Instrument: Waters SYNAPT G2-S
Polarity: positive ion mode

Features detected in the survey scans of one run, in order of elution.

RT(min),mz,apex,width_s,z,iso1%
8.62,173.1296,6.4e2,53,-,-
8.68,150.1129,8.4e2,40,-,-
8.68,409.1814,8.3e2,65,-,-
8.68,125.0717,7.0e2,12,-,-
8.68,527.2417,5.2e2,57,-,-
8.74,156.0421,8.7e2,28,-,-
8.74,347.1817,8.7e2,45,-,-
8.74,439.1928,8.6e2,57,-,-
8.74,222.8240,7.3e2,20,-,-
8.74,709.1272,6.6e2,37,-,-
8.74,497.2336,5.5e2,52,-,-
8.74,514.6660,4.5e2,28,-,-
8.82,298.8122,1.4e3,40,-,-
8.82,728.5346,1.4e3,20,-,-
8.82,414.7611,1.3e3,28,-,-
8.82,514.6988,1.2e3,25,-,-
8.82,470.7272,1.2e3,25,-,-
8.82,510.7413,9.5e2,25,-,-
8.82,714.6095,9.2e2,25,-,-
8.82,444.6855,8.9e2,37,-,-
8.82,310.1145,8.5e2,17,-,-
8.82,332.8157,8.1e2,17,-,-
8.82,372.8274,8.0e2,25,-,-
8.82,786.4809,8.0e2,25,-,-
8.82,648.6534,7.6e2,17,-,-
8.82,374.7490,7.5e2,25,-,-
8.82,396.7883,7.1e2,32,-,-
8.82,516.6957,6.7e2,17,-,-
8.82,716.6100,6.4e2,28,-,-
8.82,162.8998,6.1e2,48,-,-
8.82,784.4793,6.0e2,37,-,-
8.82,609.5964,6.0e2,32,-,-
8.82,318.7835,5.6e2,25,-,-
8.82,177.1123,5.2e2,158,-,-
8.82,721.5700,4.7e2,25,-,-
8.82,587.6027,4.7e2,25,-,-
8.82,534.6986,4.6e2,21,-,-
8.82,376.2170,4.5e2,28,-,-
8.82,530.6285,4.5e2,25,-,-
8.82,756.5569,4.2e2,28,-,-
8.82,536.6800,4.0e2,17,-,-
8.82,624.6057,3.7e2,25,-,-
8.82,736.5865,3.4e2,28,-,-
8.88,608.6392,1.2e3,25,-,-
8.88,521.6535,1.1e3,20,-,-
8.88,572.6277,1.1e3,25,-,-
8.88,195.9942,1.1e3,17,-,-
8.88,234.9172,1.0e3,20,-,-
8.88,594.6051,1.0e3,28,-,-
8.88,571.6315,1.0e3,25,-,-
8.88,528.6284,1.0e3,28,-,-
8.88,549.6354,1.0e3,21,-,-
8.88,551.6334,9.8e2,28,-,-
8.88,691.5650,9.1e2,20,-,-
8.88,446.6824,8.2e2,28,-,-
8.88,566.7077,8.2e2,17,-,-
8.88,512.7389,7.8e2,17,-,-
8.88,113.1079,7.6e2,20,-,-
8.88,481.6791,7.5e2,25,-,-
8.88,666.7553,7.4e2,17,-,-
8.88,641.5818,7.4e2,25,-,-
8.88,660.5681,7.0e2,25,-,-
8.88,734.5897,6.8e2,17,-,-
8.88,620.5880,6.6e2,28,-,-
8.88,583.6227,6.5e2,28,-,-
8.88,628.5708,6.4e2,37,-,-
8.88,614.6534,6.0e2,21,-,-
8.88,666.5328,5.8e2,20,-,-
8.88,558.6206,5.4e2,32,-,-
8.88,608.7154,5.3e2,21,-,-
8.88,588.5980,5.3e2,28,-,-
8.88,710.5463,5.3e2,21,-,-
8.88,388.7201,5.2e2,32,-,-
8.88,642.5855,5.2e2,25,-,-
8.88,584.5931,5.0e2,21,-,-
8.88,664.5486,4.8e2,28,-,-
8.88,806.6665,4.6e2,28,-,-
8.88,604.6315,4.2e2,25,-,-
8.88,630.5757,3.4e2,28,-,-
8.96,354.7786,1.2e3,40,-,-
8.96,574.6342,1.0e3,28,-,-
8.96,573.6314,9.7e2,20,-,-
8.96,828.4968,9.6e2,21,-,-
8.96,622.6107,9.2e2,25,-,-
8.96,814.5640,7.3e2,28,-,-
8.96,453.2042,7.1e2,33,-,-
8.96,610.6004,7.1e2,20,-,-
8.96,582.5951,7.0e2,25,-,-
8.96,512.6621,6.9e2,17,-,-
8.96,816.5687,6.7e2,28,-,-
8.96,732.5181,6.7e2,25,-,-
8.96,801.2384,6.4e2,117,-,-
8.96,627.5726,6.4e2,25,-,-
8.96,576.6320,6.1e2,28,-,-
8.96,556.6520,6.0e2,28,-,-
8.96,830.4777,6.0e2,25,-,-
8.96,483.2188,5.9e2,61,-,-
8.96,586.6002,5.8e2,21,-,-
8.96,714.5404,5.7e2,21,-,-
8.96,582.6228,5.0e2,32,-,-
